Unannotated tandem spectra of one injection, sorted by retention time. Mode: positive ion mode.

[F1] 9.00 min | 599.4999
m/z	175.139	224.242	236.237	237.242	238.257	244.168	254.276	255.255	256.270	263.255	264.270	265.274	266.278	282.279	283.280	284.285	313.279	338.307	341.270	577.566	578.489	578.576	578.639	579.581	596.489	596.538	596.583	599.502
Rel. Int.	7	5	12	9	8	7	4	5	8	4	36	22	7	9	8	5	17	5	10	12	5	57	6	10	5	10	5	100

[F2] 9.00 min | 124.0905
m/z	83.057	124.091
Rel. Int.	1	100

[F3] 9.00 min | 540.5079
m/z	83.093	85.104	97.106	104.111	165.164	247.246	254.259	262.259	264.271	264.759	265.264	270.283	280.263	282.281	283.285	284.297	285.304	298.273	300.290	301.295	311.297	312.292	514.841	520.510	521.518	522.522	537.523	538.511
Rel. Int.	5	8	7	12	7	6	15	6	71	6	8	11	16	77	19	19	10	10	100	21	15	13	6	24	8	18	11	29

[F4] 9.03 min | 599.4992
m/z	175.126	182.935	236.244	237.247	238.258	239.257	244.165	262.254	263.161	264.272	265.286	266.257	280.264	291.222	313.274	331.270	341.270	342.272	343.291	351.726	387.468	397.367	438.307	578.585	596.515	596.566	597.518	599.502
Rel. Int.	3	3	12	5	7	3	3	3	3	6	6	3	4	3	7	4	13	6	3	3	4	3	3	8	7	7	5	100

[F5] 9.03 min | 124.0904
m/z	83.065	91.028	107.066	116.976	124.091
Rel. Int.	1	2	1	1	100

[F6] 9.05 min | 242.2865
m/z	85.106	113.138	115.045	127.049	200.247	223.205	225.154	242.288
Rel. Int.	15	6	5	4	4	6	6	100

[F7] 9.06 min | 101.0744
m/z	98.012	101.075
Rel. Int.	18	100

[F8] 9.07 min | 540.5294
m/z	104.107	111.119	135.122	163.161	195.178	199.166	219.209	240.260	252.268	264.272	265.251	270.281	272.260	280.265	282.238	282.282	283.281	284.296	298.283	300.293	301.297	311.295	312.297	502.506	520.515	521.520	538.532	540.535
Rel. Int.	3	4	4	3	3	3	4	2	3	25	11	6	3	4	2	35	8	9	3	49	5	25	9	3	5	6	10	100

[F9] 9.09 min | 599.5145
m/z	95.091	111.123	117.097	135.092	185.109	208.207	221.118	231.118	237.245	262.252	263.242	263.261	264.270	265.241	313.277	321.243	323.240	323.266	341.259	344.284	370.961	379.254	384.314	525.635	578.552	596.535	597.228	597.552
Rel. Int.	34	30	20	23	22	21	20	22	29	66	24	33	33	36	100	36	30	40	67	25	21	21	31	23	41	65	21	29

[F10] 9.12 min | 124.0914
m/z	80.053	84.057	124.091
Rel. Int.	1	1	100

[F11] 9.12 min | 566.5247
m/z	83.091	97.107	125.138	139.113	139.151	149.138	165.170	177.167	237.222	245.225	247.245	263.240	264.270	265.253	266.259	270.284	280.262	281.250	281.296	282.283	283.267	284.259	298.274	300.288	312.301	327.354	563.489	564.548
Rel. Int.	22	14	23	15	16	20	23	17	16	40	19	50	58	24	14	14	43	32	18	45	53	15	31	47	22	15	100	19

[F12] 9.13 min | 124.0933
m/z	83.067	115.971	124.090
Rel. Int.	2	1	100

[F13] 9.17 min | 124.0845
m/z	77.908	84.061	103.054
Rel. Int.	76	100	45

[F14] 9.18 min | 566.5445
m/z	81.075	83.091	95.090	97.106	111.120	135.119	139.151	149.136	179.146	237.229	245.228	263.240	264.247	264.267	265.255	281.250	282.281	283.263	284.269	300.289	310.310	311.293	546.522	546.549	548.537	563.491	564.502	566.552
Rel. Int.	13	19	17	14	15	15	14	11	20	14	15	62	13	28	41	14	48	68	13	25	20	25	10	11	19	100	36	83

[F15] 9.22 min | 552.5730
m/z	135.123	268.302	269.303	282.279	283.259	284.290	286.310	298.349	311.295	535.559	538.523	550.629	552.578
Rel. Int.	4	46	8	5	5	7	8	6	13	9	7	100	21

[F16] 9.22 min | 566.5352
m/z	95.089	97.107	121.107	135.122	137.140	149.138	171.138	263.242	264.271	265.257	268.271	280.260	282.280	283.267	284.266	298.273	300.287	311.294	546.531	548.538	549.548	562.488	563.380	563.417	563.493	564.373	564.495	564.547
Rel. Int.	6	12	7	7	7	10	6	32	14	24	7	14	8	37	12	7	21	29	10	6	7	7	6	16	100	7	23	13

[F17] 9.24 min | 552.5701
m/z	163.151	169.207	240.276	268.302	269.305	270.310	284.297	286.310	298.302	298.353	311.297	534.559	535.555	538.527	550.628	552.569
Rel. Int.	6	4	7	63	10	5	14	4	5	12	8	19	7	4	100	32

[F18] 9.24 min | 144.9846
m/z	121.970	131.965	144.985
Rel. Int.	100	13	27

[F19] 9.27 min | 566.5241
m/z	95.090	109.107	121.106	149.137	237.227	263.239	264.268	265.253	282.279	283.266	284.264	285.280	298.278	300.293	310.316	311.296	562.487	563.491	564.492
Rel. Int.	5	7	4	6	7	5	9	12	8	32	4	5	5	7	5	20	7	100	20

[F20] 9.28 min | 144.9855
m/z	121.970	123.967	131.964	144.984
Rel. Int.	100	5	11	26

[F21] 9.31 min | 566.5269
m/z	81.076	83.091	95.090	111.123	121.105	123.120	125.137	135.119	137.138	163.150	171.138	219.212	220.221	237.224	245.228	247.246	263.236	264.270	265.255	266.259	283.265	284.272	298.273	300.292	311.296	312.302	563.492	564.496
Rel. Int.	7	7	6	5	6	9	8	12	7	6	6	23	8	18	5	7	10	12	33	10	75	16	10	16	40	11	100	18

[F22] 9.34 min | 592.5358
m/z	81.076	83.091	95.090	97.106	121.106	123.121	135.119	149.134	177.166	247.244	263.238	265.254	306.250	309.278	311.298	312.297	313.300	588.511	589.510	590.508
Rel. Int.	6	6	9	5	12	8	4	7	5	23	20	21	4	7	82	14	4	7	100	14

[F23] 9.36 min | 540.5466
m/z	83.089	121.105	123.120	135.122	139.112	151.151	177.167	219.215	237.222	240.270	247.248	264.269	265.257	266.253	266.281	270.280	271.279	282.279	283.265	284.296	298.272	300.292	301.255	301.293	311.295	312.300	520.509	538.524
Rel. Int.	11	30	9	21	10	8	8	12	7	6	17	56	24	9	6	6	6	72	38	26	6	100	6	14	74	17	16	25

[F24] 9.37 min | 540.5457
m/z	83.092	109.105	149.131	150.140	191.185	219.216	247.242	252.274	254.287	264.270	265.257	266.254	270.284	281.277	282.281	283.234	283.272	284.266	284.300	285.301	298.273	300.290	301.296	311.296	312.298	357.138	520.525	538.526
Rel. Int.	9	7	8	5	5	5	16	23	8	43	18	6	9	6	72	6	29	5	20	6	12	100	20	59	22	6	9	23

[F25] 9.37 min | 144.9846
m/z	121.969	123.968	131.965	144.986
Rel. Int.	100	7	14	28

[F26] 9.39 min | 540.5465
m/z	84.100	95.092	111.124	229.220	238.255	252.269	254.288	264.269	265.256	266.258	270.279	282.280	283.280	284.166	284.296	285.303	298.332	300.292	301.297	302.297	311.249	311.295	312.295	521.497	522.520	524.504	537.509	538.517
Rel. Int.	4	5	7	7	5	8	7	28	10	4	9	53	22	5	40	8	5	100	21	4	5	14	5	4	9	5	4	24

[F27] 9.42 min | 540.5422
m/z	81.077	121.107	123.122	157.124	171.142	251.257	252.272	254.247	254.283	264.270	265.270	281.277	282.282	283.284	284.297	285.246	285.299	298.268	300.291	301.297	311.299	516.291	520.505	538.448	538.524	540.536
Rel. Int.	4	2	3	2	2	3	4	2	4	26	4	3	25	8	8	2	7	2	47	16	2	2	6	4	14	100

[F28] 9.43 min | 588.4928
m/z	83.092	97.069	97.106	111.120	121.106	135.123	139.115	149.136	163.149	245.228	247.244	263.237	264.243	265.255	309.280	311.295	312.298	331.262	332.263
Rel. Int.	9	5	8	4	6	7	4	9	5	7	20	18	4	27	11	100	14	32	7

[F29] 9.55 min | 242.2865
m/z	119.069	242.286
Rel. Int.	6	100

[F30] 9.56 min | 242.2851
m/z	85.105	147.121	161.115	180.111	195.179	197.077	242.287
Rel. Int.	5	4	7	3	3	3	100

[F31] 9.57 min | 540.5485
m/z	254.295	264.270	265.276	266.286	270.282	280.266	282.279	283.283	284.300	285.303	298.274	300.291	301.294	302.297	520.503	521.508	522.518	538.328	538.480	538.521
Rel. Int.	5	62	14	5	8	8	53	13	16	6	11	100	23	6	5	5	8	4	6	48

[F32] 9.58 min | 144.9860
m/z	121.970	123.971	131.966	144.986
Rel. Int.	100	4	11	29

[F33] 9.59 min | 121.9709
m/z	121.082	121.969	122.071	122.096
Rel. Int.	9	100	9	6

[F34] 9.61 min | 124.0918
m/z	123.095	123.967	124.001	124.091
Rel. Int.	12	4	1	100

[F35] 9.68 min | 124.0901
m/z	83.063	124.091
Rel. Int.	1	100

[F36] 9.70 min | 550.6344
m/z	101.073	147.002	171.175	183.066	251.235	264.275	266.282	278.037	278.291	296.306	296.341	298.350	343.306	346.336	347.921	383.258	412.267	448.300	502.520	506.498	509.013	529.557	534.572	536.528	548.362	548.402	548.523	550.631
Rel. Int.	2	2	2	2	2	2	1	2	2	5	6	13	2	2	2	2	2	2	1	1	2	1	2	3	2	2	1	100

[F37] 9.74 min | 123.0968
m/z	83.066	106.068	123.095
Rel. Int.	17	6	100

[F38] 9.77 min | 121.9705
m/z	120.974	121.970	122.098
Rel. Int.	5	100	18

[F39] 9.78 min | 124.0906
m/z	83.065	84.081	107.065	124.091
Rel. Int.	3	1	2	100

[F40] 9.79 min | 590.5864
m/z	263.237	309.280	331.263	587.502	588.505
Rel. Int.	10	8	4	100	56

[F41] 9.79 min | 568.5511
m/z	97.110	123.125	165.111	211.212	226.958	245.228	257.249	263.227	264.210	264.274	265.268	270.280	280.270	281.269	282.279	298.275	299.281	300.290	312.327	313.329	341.253	539.724	548.544	565.538	565.595	566.270	566.463	566.552
Rel. Int.	11	10	6	7	7	9	6	12	6	13	9	12	11	11	14	21	11	42	11	6	7	6	14	10	6	10	7	100

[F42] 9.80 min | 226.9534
m/z	90.982	117.985	127.976	139.988	142.993	143.965	158.966	159.971	161.972	181.013	210.125
Rel. Int.	100	11	4	5	10	9	26	6	8	6	7

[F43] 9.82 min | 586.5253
m/z	83.092	95.091	98.067	149.138	158.970	161.134	189.019	236.248	249.243	264.269	279.227	309.272	331.182	331.261	332.259	337.912	416.374	451.999	494.335	496.445	516.434	540.468	565.386	577.440	582.862	583.488	584.544	586.521
Rel. Int.	5	6	4	4	5	4	5	7	5	8	8	5	5	34	4	4	5	4	5	4	5	9	5	6	5	9	7	100

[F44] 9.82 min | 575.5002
m/z	119.091	146.899	151.111	160.145	179.070	200.960	237.247	241.935	242.292	257.075	268.954	276.272	287.888	295.301	296.288	319.263	324.297	335.293	439.238	441.189	441.279	472.312	509.312	517.352	529.521	573.363	573.502	575.504
Rel. Int.	4	6	7	4	6	7	5	8	4	5	5	4	6	5	6	6	7	7	4	6	7	5	5	4	4	15	13	100

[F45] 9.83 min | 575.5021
m/z	87.047	201.126	245.808	266.204	280.262	319.235	322.980	324.903	333.287	336.933	403.263	507.357	508.018	516.469	517.330	533.003	559.492	562.552	572.547	572.589	573.357	573.462	573.497	573.533	575.502
Rel. Int.	5	4	4	6	6	4	5	4	9	4	6	5	5	4	5	4	4	6	4	7	7	7	10	8	100

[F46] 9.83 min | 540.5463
m/z	81.074	83.094	86.068	125.074	157.206	226.913	254.290	264.271	265.276	270.272	272.262	282.279	283.263	283.285	284.295	298.285	300.291	301.243	301.299	311.299	470.223	475.524	510.060	520.525	521.506	522.524	538.529	538.849
Rel. Int.	8	4	5	4	6	4	5	54	11	8	5	52	5	13	33	9	100	4	21	5	4	4	4	22	9	14	20	6

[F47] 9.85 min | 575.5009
m/z	106.966	165.060	196.130	200.010	227.127	249.135	263.022	280.264	305.241	313.168	321.313	333.275	405.373	458.963	526.517	527.346	549.990	554.533	568.501	573.258	573.348	573.399	573.519	573.583	575.501
Rel. Int.	2	4	4	3	3	2	2	3	3	2	3	3	2	3	2	2	2	2	4	2	2	3	6	3	100

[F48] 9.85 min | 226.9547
m/z	90.982	117.984	141.001	144.039	158.964	161.972	163.965	179.986	205.000
Rel. Int.	100	4	5	6	15	14	4	10	5

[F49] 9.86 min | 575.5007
m/z	282.281	320.863	333.272	333.320	334.289	350.347	371.159	397.071	445.194	501.428	532.434	551.003	565.586	572.539	573.300	573.507	573.570	575.499
Rel. Int.	7	5	4	3	4	7	3	4	8	5	3	3	3	4	3	4	4	100

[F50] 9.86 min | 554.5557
m/z	83.092	95.091	97.069	139.145	160.087	264.274	266.255	275.902	278.275	280.260	282.294	286.264	298.290	299.354	300.295	311.298	328.316	344.317	471.962	514.458	534.520	550.635	551.551	551.630	552.534	552.613	552.706	554.550
Rel. Int.	6	5	5	5	5	6	10	6	5	6	5	5	12	7	13	11	6	5	5	6	7	14	9	100	21	10	5	51

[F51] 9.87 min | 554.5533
m/z	87.050	95.095	163.147	213.998	265.278	268.301	269.255	282.244	282.281	295.152	296.202	298.276	299.350	300.291	310.314	311.296	312.297	314.309	550.631	551.459	551.532	551.584	551.629	552.360	552.534	552.635	552.731	554.558
Rel. Int.	7	7	7	6	6	8	6	7	16	6	7	15	8	30	6	10	8	7	7	7	9	11	100	8	12	17	7	33

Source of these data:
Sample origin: Homo sapiens
Acquired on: impact
Material: feces
Clinical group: healthy
Extract: ethanol-water (9:1)
Method: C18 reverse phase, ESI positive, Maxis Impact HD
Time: day 6
Data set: Malawi Legume Study
Repository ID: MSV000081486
